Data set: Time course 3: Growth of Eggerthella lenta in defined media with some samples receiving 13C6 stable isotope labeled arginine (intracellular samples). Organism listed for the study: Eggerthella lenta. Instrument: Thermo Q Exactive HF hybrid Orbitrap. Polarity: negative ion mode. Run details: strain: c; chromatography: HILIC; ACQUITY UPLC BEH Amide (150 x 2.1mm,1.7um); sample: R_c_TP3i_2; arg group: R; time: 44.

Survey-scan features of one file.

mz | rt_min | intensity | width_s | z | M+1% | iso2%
117.042 | 8.23 | 1.7e4 | 7 | - | - | -
135.011 | 8.23 | 1.6e4 | 38 | - | - | -
234.872 | 8.23 | 1.5e4 | 23 | - | - | -
128.061 | 8.23 | 1.4e4 | 16 | - | - | -
246.927 | 8.23 | 1.1e4 | 3 | - | - | -
240.871 | 8.25 | 2.7e4 | 27 | - | - | -
285.963 | 8.25 | 2.7e4 | 9 | - | - | -
274.891 | 8.25 | 2.6e4 | 10 | - | - | -
190.889 | 8.25 | 2.6e4 | 37 | - | - | -
312.956 | 8.25 | 2.4e4 | 7 | - | - | -
325.957 | 8.25 | 2.1e4 | 6 | - | - | -
184.890 | 8.25 | 1.7e4 | 21 | - | - | -
232.944 | 8.25 | 1.2e4 | 3 | - | - | -
273.891 | 8.26 | 7.4e4 | 22 | - | - | -
316.910 | 8.26 | 4.1e4 | 27 | - | - | -
294.831 | 8.26 | 3.1e4 | 24 | - | - | -
61.979 | 8.27 | 2.9e4 | 11 | - | - | -
146.969 | 8.27 | 2.9e4 | 7 | - | - | -
146.934 | 8.27 | 2.1e4 | 4 | - | - | -
116.906 | 8.28 | 2.7e4 | 19 | - | - | -
144.893 | 8.28 | 2.4e4 | 7 | - | - | -
353.951 | 8.28 | 2.0e4 | 9 | - | - | -
116.997 | 8.28 | 1.3e4 | 16 | - | - | -
130.992 | 8.28 | 1.2e4 | 20 | - | - | -
130.051 | 8.30 | 1.4e5 | 23 | - | - | -
111.020 | 8.30 | 1.3e5 | 38 | - | - | -
115.944 | 8.30 | 5.2e4 | 14 | - | - | -
231.998 | 8.30 | 2.6e4 | 13 | - | - | -
100.952 | 8.30 | 2.4e4 | 41 | - | - | -
115.916 | 8.30 | 2.3e4 | 6 | - | - | -
160.936 | 8.31 | 7.5e4 | 49 | - | - | -
115.923 | 8.31 | 5.4e4 | 6 | - | - | -
165.023 | 8.31 | 1.4e4 | 42 | - | - | -
212.017 | 8.32 | 1.5e4 | 6 | - | - | -
213.880 | 8.33 | 1.7e5 | 22 | - | - | -
219.955 | 8.33 | 5.8e4 | 3 | - | - | -
180.973 | 8.33 | 4.6e4 | 19 | - | - | -
115.926 | 8.33 | 2.7e4 | 5 | - | - | -
144.926 | 8.33 | 2.4e4 | 4 | - | - | -
144.943 | 8.33 | 1.8e4 | 24 | - | - | -
216.877 | 8.33 | 1.4e4 | 19 | - | - | -
146.972 | 8.33 | 1.4e4 | 7 | - | - | -
143.054 | 8.33 | 1.2e4 | 69 | - | - | -
115.927 | 8.33 | 1.2e4 | 6 | - | - | -
89.025 | 8.34 | 1.7e5 | 3 | - | - | -
101.934 | 8.34 | 1.5e5 | 7 | - | - | -
111.020 | 8.34 | 1.3e5 | 8 | - | - | -
335.891 | 8.34 | 4.2e4 | 20 | - | - | -
146.933 | 8.34 | 2.5e4 | 7 | - | - | -
100.937 | 8.34 | 1.7e4 | 9 | - | - | -
104.954 | 8.34 | 1.4e4 | 20 | - | - | -
146.973 | 8.34 | 1.4e4 | 12 | - | - | -
327.860 | 8.34 | 1.4e4 | 16 | - | - | -
128.009 | 8.34 | 1.4e4 | 21 | - | - | -
144.930 | 8.34 | 1.3e4 | 7 | - | - | -
168.981 | 8.34 | 1.2e4 | 11 | - | - | -
265.951 | 8.34 | 1.1e4 | 18 | - | - | -
102.957 | 8.36 | 4.6e4 | 19 | - | - | -
229.874 | 8.36 | 1.8e4 | 19 | - | - | -
163.929 | 8.36 | 1.2e4 | 18 | - | - | -
154.928 | 8.37 | 1.1e4 | 25 | - | - | -
387.115 | 8.38 | 5.0e4 | 4 | - | - | -
187.861 | 8.38 | 2.7e4 | 19 | - | - | -
404.105 | 8.38 | 2.3e4 | 3 | - | - | -
349.868 | 8.38 | 2.0e4 | 20 | - | - | -
455.103 | 8.38 | 1.7e4 | 4 | - | - | -
231.994 | 8.38 | 1.7e4 | 7 | - | - | -
115.914 | 8.38 | 1.4e4 | 13 | - | - | -
343.894 | 8.38 | 1.3e4 | 18 | - | - | -
320.891 | 8.38 | 1.2e4 | 14 | - | - | -
330.900 | 8.38 | 1.1e4 | 12 | - | - | -
180.900 | 8.39 | 4.7e4 | 19 | - | - | -
386.842 | 8.39 | 1.9e4 | 19 | - | - | -
182.897 | 8.39 | 1.7e4 | 19 | - | - | -
159.887 | 8.39 | 1.7e4 | 17 | - | - | -
240.911 | 8.39 | 1.5e4 | 14 | - | - | -
209.919 | 8.39 | 1.3e4 | 18 | - | - | -
353.896 | 8.39 | 1.2e4 | 12 | - | - | -
89.025 | 8.41 | 1.7e5 | 14 | - | - | -
132.868 | 8.41 | 8.3e4 | 19 | - | - | -
267.848 | 8.41 | 2.0e4 | 19 | - | - | -
252.904 | 8.41 | 1.6e4 | 19 | - | - | -
164.898 | 8.41 | 1.3e4 | 20 | - | - | -
98.907 | 8.41 | 1.3e4 | 19 | - | - | -
194.898 | 8.41 | 1.2e4 | 21 | - | - | -
260.916 | 8.42 | 2.5e4 | 19 | - | - | -
264.882 | 8.42 | 2.2e4 | 18 | - | - | -
113.007 | 8.42 | 2.0e4 | 21 | - | - | -
408.824 | 8.42 | 1.9e4 | 17 | - | - | -
226.909 | 8.42 | 1.5e4 | 15 | - | - | -
312.837 | 8.43 | 2.3e4 | 19 | - | - | -
197.890 | 8.43 | 2.0e4 | 17 | - | - | -
146.935 | 8.43 | 1.6e4 | 10 | - | - | -
248.887 | 8.43 | 1.1e4 | 16 | - | - | -
169.834 | 8.45 | 2.4e4 | 12 | - | - | -
167.837 | 8.45 | 2.2e4 | 12 | - | - | -
275.906 | 8.45 | 1.8e4 | 18 | - | - | -
191.932 | 8.45 | 1.3e4 | 20 | - | - | -
248.960 | 8.46 | 5.1e4 | 23 | - | - | -
229.901 | 8.46 | 5.0e4 | 19 | - | - | -
394.891 | 8.46 | 3.5e4 | 18 | - | - | -
265.851 | 8.46 | 3.0e4 | 19 | - | - | -
116.931 | 8.46 | 2.6e4 | 5 | - | - | -
317.831 | 8.46 | 2.6e4 | 19 | - | - | -
328.904 | 8.46 | 2.0e4 | 19 | - | - | -
219.846 | 8.46 | 2.0e4 | 18 | - | - | -
171.832 | 8.46 | 1.6e4 | 10 | - | - | -
316.875 | 8.46 | 1.2e4 | 16 | - | - | -
254.927 | 8.46 | 1.2e4 | 18 | - | - | -
136.863 | 8.47 | 2.7e4 | 19 | - | - | -
115.926 | 8.47 | 2.1e4 | 5 | - | - | -
189.858 | 8.47 | 1.7e4 | 18 | - | - | -
117.043 | 8.47 | 1.3e4 | 28 | - | - | -
336.859 | 8.47 | 1.2e4 | 8 | - | - | -
101.934 | 8.48 | 1.5e5 | 10 | - | - | -
96.970 | 8.48 | 1.4e5 | 14 | - | - | -
163.897 | 8.48 | 1.1e5 | 22 | - | - | -
258.916 | 8.48 | 8.9e4 | 19 | - | - | -
326.904 | 8.48 | 6.9e4 | 19 | - | - | -
255.822 | 8.48 | 4.9e4 | 18 | - | - | -
207.919 | 8.48 | 4.8e4 | 18 | - | - | -
257.819 | 8.48 | 4.7e4 | 18 | - | - | -
315.834 | 8.48 | 3.4e4 | 19 | - | - | -
316.948 | 8.48 | 3.3e4 | 18 | - | - | -
153.869 | 8.48 | 2.8e4 | 21 | - | - | -
146.998 | 8.48 | 2.7e4 | 34 | - | - | -
367.907 | 8.48 | 2.2e4 | 27 | - | - | -
160.842 | 8.48 | 2.1e4 | 19 | - | - | -
155.866 | 8.48 | 1.9e4 | 21 | - | - | -
232.945 | 8.48 | 1.8e4 | 19 | - | - | -
332.870 | 8.48 | 1.8e4 | 14 | - | - | -
115.916 | 8.48 | 1.7e4 | 15 | - | - | -
170.871 | 8.48 | 1.6e4 | 19 | - | - | -
472.835 | 8.48 | 1.4e4 | 16 | - | - | -
232.854 | 8.48 | 1.3e4 | 17 | - | - | -
221.843 | 8.48 | 1.3e4 | 18 | - | - | -
146.959 | 8.48 | 1.2e4 | 9 | - | - | -
164.039 | 8.49 | 8.1e4 | 5 | - | - | -
232.026 | 8.49 | 2.6e4 | 4 | - | - | -
215.869 | 8.49 | 1.7e4 | 20 | - | - | -
61.980 | 8.52 | 2.6e4 | 21 | - | - | -
134.865 | 8.53 | 5.2e4 | 20 | - | - | -
162.839 | 8.53 | 1.9e4 | 18 | - | - | -
112.964 | 8.53 | 1.7e4 | 22 | - | - | -
197.852 | 8.53 | 1.3e4 | 18 | - | - | -
214.880 | 8.54 | 4.1e4 | 21 | - | - | -
192.900 | 8.54 | 3.4e4 | 20 | - | - | -
243.899 | 8.54 | 3.0e4 | 12 | - | - | -
170.833 | 8.54 | 2.8e4 | 15 | - | - | -
100.953 | 8.54 | 2.0e4 | 7 | - | - | -
168.836 | 8.54 | 1.9e4 | 19 | - | - | -
259.816 | 8.54 | 1.9e4 | 18 | - | - | -
136.910 | 8.54 | 1.7e4 | 19 | - | - | -
172.830 | 8.54 | 1.7e4 | 14 | - | - | -
196.877 | 8.54 | 1.7e4 | 19 | - | - | -
61.998 | 8.54 | 1.6e4 | 7 | - | - | -
338.860 | 8.54 | 1.4e4 | 16 | - | - | -
245.895 | 8.54 | 1.2e4 | 14 | - | - | -
215.877 | 8.56 | 6.8e4 | 22 | - | - | -
116.953 | 8.56 | 2.9e4 | 5 | - | - | -
147.000 | 8.56 | 2.2e4 | 20 | - | - | -
91.008 | 8.57 | 1.7e4 | 8 | - | - | -
233.155 | 8.57 | 1.6e4 | 35 | - | - | -
111.020 | 8.58 | 1.2e5 | 14 | - | - | -
116.072 | 8.58 | 1.1e5 | 3 | 1 | 8 | -
240.010 | 8.58 | 9.9e4 | 7 | - | - | -
61.997 | 8.58 | 3.0e4 | 26 | - | - | -
435.022 | 8.58 | 1.5e4 | 5 | - | - | -
141.002 | 8.58 | 1.2e4 | 66 | - | - | -
251.966 | 8.58 | 1.1e4 | 9 | - | - | -
228.900 | 8.58 | 1.1e4 | 6 | - | - | -
203.960 | 8.59 | 1.4e5 | 6 | - | - | -
299.047 | 8.59 | 1.4e5 | 4 | 1 | 10 | -
262.998 | 8.59 | 8.9e4 | 4 | - | - | -
161.994 | 8.59 | 8.6e4 | 6 | - | - | -
159.971 | 8.59 | 8.5e4 | 4 | - | - | -
223.994 | 8.59 | 8.4e4 | 6 | - | - | -
367.034 | 8.59 | 8.1e4 | 4 | - | - | -
376.990 | 8.59 | 8.0e4 | 4 | - | - | -
245.964 | 8.59 | 7.2e4 | 3 | - | - | -
298.974 | 8.59 | 7.1e4 | 4 | - | - | -
290.969 | 8.59 | 6.4e4 | 3 | - | - | -
185.947 | 8.59 | 6.3e4 | 5 | - | - | -
342.000 | 8.59 | 5.0e4 | 4 | - | - | -
436.028 | 8.59 | 4.9e4 | 3 | - | - | -
157.931 | 8.59 | 4.6e4 | 5 | - | - | -
368.040 | 8.59 | 4.2e4 | 5 | - | - | -
312.951 | 8.59 | 3.9e4 | 4 | - | - | -
242.969 | 8.59 | 3.5e4 | 3 | - | - | -
142.944 | 8.59 | 3.4e4 | 5 | - | - | -
362.876 | 8.59 | 3.3e4 | 6 | - | - | -
307.998 | 8.59 | 3.1e4 | 7 | - | - | -
163.991 | 8.59 | 2.9e4 | 5 | - | - | -
411.982 | 8.59 | 2.7e4 | 4 | - | - | -
330.985 | 8.59 | 2.7e4 | 4 | - | - | -
297.967 | 8.59 | 2.6e4 | 4 | - | - | -
291.982 | 8.59 | 2.5e4 | 6 | - | - | -
105.019 | 8.59 | 2.5e4 | 5 | - | - | -
144.046 | 8.59 | 2.4e4 | 8 | - | - | -
370.040 | 8.59 | 2.4e4 | 3 | - | - | -
312.999 | 8.59 | 2.3e4 | 4 | - | - | -
504.015 | 8.59 | 2.2e4 | 3 | - | - | -
247.034 | 8.59 | 2.1e4 | 3 | - | - | -
494.059 | 8.59 | 2.1e4 | 4 | - | - | -
282.946 | 8.59 | 1.7e4 | 4 | - | - | -
184.963 | 8.59 | 1.7e4 | 4 | - | - | -
114.949 | 8.59 | 1.6e4 | 4 | - | - | -
359.968 | 8.59 | 1.6e4 | 4 | - | - | -
85.947 | 8.59 | 1.5e4 | 4 | - | - | -
128.038 | 8.59 | 1.3e4 | 5 | - | - | -
142.968 | 8.59 | 1.3e4 | 3 | - | - | -
233.930 | 8.61 | 1.7e5 | 5 | 1 | 6 | -
74.025 | 8.61 | 1.2e5 | 4 | - | - | -
188.942 | 8.61 | 1.2e5 | 5 | 1 | 15 | -
273.990 | 8.61 | 1.2e5 | 3 | - | - | -
186.934 | 8.61 | 8.3e4 | 4 | - | - | -
390.871 | 8.61 | 5.4e4 | 6 | 1 | 33 | -
141.960 | 8.61 | 5.2e4 | 4 | - | - | -
193.931 | 8.61 | 4.6e4 | 5 | - | - | -
203.937 | 8.61 | 4.5e4 | 4 | - | - | -
143.952 | 8.61 | 2.9e4 | 6 | - | - | -
389.015 | 8.61 | 2.9e4 | 3 | - | - | -
72.009 | 8.61 | 2.8e4 | 4 | - | - | -
246.962 | 8.61 | 2.7e4 | 4 | - | - | -
249.942 | 8.61 | 2.7e4 | 6 | - | - | -
329.977 | 8.61 | 2.7e4 | 4 | - | - | -
202.012 | 8.61 | 2.7e4 | 4 | - | - | -
100.936 | 8.61 | 2.5e4 | 5 | - | - | -
300.971 | 8.61 | 2.5e4 | 3 | - | - | -
325.993 | 8.61 | 2.4e4 | 4 | - | - | -
100.915 | 8.61 | 2.4e4 | 24 | - | - | -
105.032 | 8.61 | 2.1e4 | 4 | - | - | -
378.991 | 8.61 | 2.0e4 | 5 | - | - | -
324.987 | 8.61 | 2.0e4 | 4 | - | - | -
259.994 | 8.61 | 1.7e4 | 3 | - | - | -
212.017 | 8.61 | 1.6e4 | 20 | - | - | -
84.009 | 8.61 | 1.6e4 | 4 | - | - | -
195.928 | 8.61 | 1.6e4 | 4 | - | - | -
426.072 | 8.61 | 1.6e4 | 3 | - | - | -
247.990 | 8.61 | 1.5e4 | 4 | - | - | -
194.082 | 8.61 | 1.3e4 | 5 | - | - | -
200.023 | 8.61 | 1.3e4 | 3 | - | - | -
63.993 | 8.61 | 1.3e4 | 46 | - | - | -
201.965 | 8.61 | 1.3e4 | 7 | - | - | -
158.046 | 8.61 | 1.2e4 | 18 | - | - | -
164.035 | 8.61 | 1.2e4 | 17 | - | - | -
116.012 | 8.61 | 1.2e4 | 25 | - | - | -
360.975 | 8.61 | 1.2e4 | 4 | - | - | -
212.989 | 8.61 | 1.2e4 | 9 | - | - | -
130.051 | 8.62 | 1.5e5 | 10 | - | - | -
101.934 | 8.62 | 1.5e5 | 16 | - | - | -
243.953 | 8.62 | 7.0e4 | 6 | - | - | -
249.966 | 8.62 | 2.8e4 | 8 | - | - | -
135.030 | 8.62 | 2.1e4 | 3 | - | - | -
249.922 | 8.62 | 2.0e4 | 6 | - | - | -
204.932 | 8.62 | 1.8e4 | 5 | - | - | -
257.001 | 8.62 | 1.4e4 | 5 | - | - | -
398.972 | 8.62 | 1.3e4 | 5 | - | - | -
246.927 | 8.62 | 1.2e4 | 7 | - | - | -
140.986 | 8.63 | 3.7e4 | 76 | - | - | -
317.953 | 8.63 | 2.7e4 | 8 | - | - | -
221.903 | 8.63 | 2.4e4 | 7 | - | - | -
298.941 | 8.63 | 1.6e4 | 9 | - | - | -
256.927 | 8.63 | 1.6e4 | 4 | - | - | -
311.941 | 8.63 | 1.5e4 | 5 | - | - | -
301.937 | 8.63 | 1.4e4 | 6 | - | - | -
444.978 | 8.63 | 1.3e4 | 6 | - | - | -
267.953 | 8.63 | 1.2e4 | 4 | - | - | -
273.891 | 8.64 | 5.4e4 | 24 | - | - | -
271.948 | 8.64 | 3.5e4 | 4 | - | - | -
115.897 | 8.67 | 3.4e4 | 16 | 1 | 14 | -
339.935 | 8.67 | 1.8e4 | 9 | - | - | -
171.911 | 8.67 | 1.7e4 | 64 | - | - | -
197.963 | 8.68 | 5.9e4 | 58 | - | - | -
216.877 | 8.68 | 1.3e4 | 9 | - | - | -
165.023 | 8.68 | 1.2e4 | 35 | - | - | -
213.880 | 8.69 | 1.6e5 | 36 | - | - | -
130.051 | 8.69 | 1.4e5 | 6 | - | - | -
102.020 | 8.69 | 1.3e5 | 45 | - | - | -
214.880 | 8.69 | 4.9e4 | 34 | - | - | -
115.899 | 8.69 | 3.7e4 | 7 | - | - | -
165.895 | 8.69 | 3.6e4 | 34 | - | - | -
128.960 | 8.69 | 2.6e4 | 65 | - | - | -
100.916 | 8.69 | 1.8e4 | 12 | - | - | -
386.842 | 8.69 | 1.8e4 | 34 | - | - | -
146.046 | 8.71 | 8.1e4 | 5 | - | - | -
180.900 | 8.71 | 3.8e4 | 34 | - | - | -
172.830 | 8.71 | 1.9e4 | 24 | - | - | -
100.953 | 8.71 | 1.7e4 | 5 | - | - | -
112.965 | 8.71 | 1.6e4 | 8 | - | - | -
172.958 | 8.71 | 1.4e4 | 34 | - | - | -
172.868 | 8.71 | 1.1e4 | 30 | - | - | -
115.925 | 8.72 | 3.5e4 | 11 | - | - | -
325.863 | 8.72 | 2.0e4 | 27 | - | - | -
162.839 | 8.72 | 1.8e4 | 34 | - | - | -
259.817 | 8.72 | 1.7e4 | 31 | - | - | -
147.963 | 8.72 | 1.6e4 | 61 | - | - | -
225.898 | 8.73 | 1.5e4 | 34 | - | - | -
91.000 | 8.74 | 1.8e4 | 8 | - | - | -
170.871 | 8.74 | 1.4e4 | 16 | - | - | -
91.000 | 8.75 | 2.1e4 | 19 | - | - | -
225.062 | 8.77 | 3.4e4 | 4 | - | - | -
146.999 | 8.77 | 2.6e4 | 15 | - | - | -
131.083 | 8.77 | 2.2e4 | 4 | - | - | -
242.076 | 8.77 | 1.6e4 | 3 | - | - | -
215.033 | 8.77 | 1.4e4 | 5 | - | - | -
113.926 | 8.78 | 1.2e5 | 5 | - | - | -
119.947 | 8.78 | 7.1e4 | 15 | - | - | -
258.916 | 8.78 | 6.7e4 | 34 | - | - | -
174.088 | 8.78 | 5.5e4 | 4 | - | - | -
187.861 | 8.78 | 3.4e4 | 33 | - | - | -
180.109 | 8.78 | 2.4e4 | 4 | - | - | -
275.906 | 8.78 | 1.8e4 | 32 | - | - | -
174.887 | 8.78 | 1.5e4 | 34 | - | - | -
349.868 | 8.78 | 1.3e4 | 16 | - | - | -
252.904 | 8.78 | 1.2e4 | 34 | - | - | -
89.025 | 8.79 | 1.7e5 | 8 | - | - | -
130.051 | 8.79 | 1.4e5 | 14 | - | - | -
111.020 | 8.79 | 1.4e5 | 8 | - | - | -
116.072 | 8.79 | 1.2e5 | 17 | - | - | -
132.868 | 8.79 | 7.9e4 | 25 | - | - | -
201.906 | 8.79 | 7.9e4 | 36 | - | - | -
134.865 | 8.79 | 5.2e4 | 34 | - | - | -
180.973 | 8.79 | 4.7e4 | 34 | - | - | -
229.901 | 8.79 | 4.5e4 | 34 | - | - | -
102.957 | 8.79 | 4.5e4 | 34 | - | - | -
184.916 | 8.79 | 3.6e4 | 34 | - | - | -
335.891 | 8.79 | 3.3e4 | 33 | - | - | -
136.863 | 8.79 | 2.6e4 | 33 | - | - | -
100.915 | 8.79 | 2.0e4 | 28 | - | - | -
275.880 | 8.79 | 2.0e4 | 33 | - | - | -
189.858 | 8.79 | 1.9e4 | 34 | - | - | -
219.846 | 8.79 | 1.9e4 | 33 | - | - | -
197.890 | 8.79 | 1.7e4 | 32 | - | - | -
159.887 | 8.79 | 1.5e4 | 34 | - | - | -
240.911 | 8.79 | 1.3e4 | 34 | - | - | -
195.855 | 8.79 | 1.3e4 | 25 | - | - | -
116.925 | 8.79 | 1.3e4 | 6 | - | - | -
317.831 | 8.81 | 2.1e4 | 24 | - | - | -
217.866 | 8.81 | 1.2e4 | 20 | - | - | -
267.848 | 8.82 | 2.0e4 | 25 | - | - | -
136.910 | 8.82 | 1.7e4 | 18 | - | - | -
229.874 | 8.82 | 1.5e4 | 24 | - | - | -
196.877 | 8.82 | 1.3e4 | 39 | - | - | -
202.907 | 8.82 | 1.2e4 | 32 | - | - | -
171.832 | 8.83 | 1.3e4 | 25 | - | - | -
115.924 | 8.84 | 3.2e4 | 13 | - | - | -
91.008 | 8.84 | 1.9e4 | 3 | - | - | -
170.833 | 8.86 | 3.6e4 | 26 | - | - | -
315.834 | 8.86 | 2.4e4 | 33 | - | - | -
98.907 | 8.86 | 1.4e4 | 32 | - | - | -
115.927 | 8.86 | 1.3e4 | 5 | - | - | -
113.926 | 8.87 | 1.4e5 | 14 | - | - | -
101.934 | 8.87 | 1.2e5 | 2 | - | - | -
215.877 | 8.87 | 6.1e4 | 36 | - | - | -
91.020 | 8.87 | 5.0e4 | 16 | - | - | -
394.891 | 8.87 | 3.3e4 | 33 | - | - | -
169.834 | 8.87 | 3.0e4 | 26 | - | - | -
168.836 | 8.87 | 2.5e4 | 26 | - | - | -
144.956 | 8.87 | 2.0e4 | 29 | - | - | -
113.008 | 8.87 | 1.8e4 | 25 | - | - | -
164.898 | 8.87 | 1.5e4 | 24 | - | - | -
85.004 | 8.87 | 1.4e4 | 30 | - | - | -
218.877 | 8.87 | 1.3e4 | 28 | - | - | -
96.970 | 8.88 | 1.6e5 | 4 | - | - | -
118.051 | 8.88 | 1.5e5 | 6 | - | - | -
455.103 | 8.88 | 9.2e4 | 5 | 1 | 17 | -
377.086 | 8.88 | 8.0e4 | 8 | - | - | -
115.944 | 8.88 | 4.3e4 | 15 | - | - | -
161.046 | 8.88 | 4.2e4 | 8 | - | - | -
341.109 | 8.88 | 4.2e4 | 4 | - | - | -
192.900 | 8.88 | 3.1e4 | 34 | - | - | -
379.083 | 8.88 | 2.4e4 | 5 | - | - | -
439.087 | 8.88 | 2.2e4 | 5 | - | - | -
226.909 | 8.88 | 2.0e4 | 26 | - | - | -
216.881 | 8.88 | 1.6e4 | 12 | - | - | -
197.852 | 8.88 | 1.5e4 | 23 | - | - | -
98.939 | 8.90 | 6.2e4 | 23 | - | - | -
459.046 | 8.90 | 3.9e4 | 4 | - | - | -
441.034 | 8.90 | 2.7e4 | 4 | - | - | -
265.851 | 8.90 | 2.6e4 | 34 | - | - | -
523.090 | 8.90 | 2.6e4 | 7 | - | - | -
312.837 | 8.90 | 1.9e4 | 30 | - | - | -
239.903 | 8.90 | 1.7e4 | 34 | - | - | -
507.074 | 8.90 | 1.2e4 | 5 | - | - | -
101.934 | 8.91 | 1.2e5 | 13 | - | - | -
260.916 | 8.91 | 2.2e4 | 33 | - | - | -
221.843 | 8.91 | 1.4e4 | 29 | - | - | -
336.859 | 8.91 | 1.4e4 | 23 | - | - | -
117.042 | 8.91 | 1.4e4 | 18 | - | - | -
128.062 | 8.91 | 1.3e4 | 41 | - | - | -
111.020 | 8.92 | 1.2e5 | 8 | - | - | -
243.899 | 8.92 | 5.1e4 | 27 | - | - | -
167.997 | 8.92 | 2.5e4 | 5 | - | - | -
209.919 | 8.92 | 1.5e4 | 31 | - | - | -
116.933 | 8.92 | 1.1e4 | 4 | - | - | -
119.947 | 8.95 | 7.4e4 | 16 | - | - | -
115.897 | 8.95 | 3.7e4 | 5 | - | - | -
146.932 | 8.95 | 2.5e4 | 13 | - | - | -
116.905 | 8.95 | 2.4e4 | 4 | - | - | -
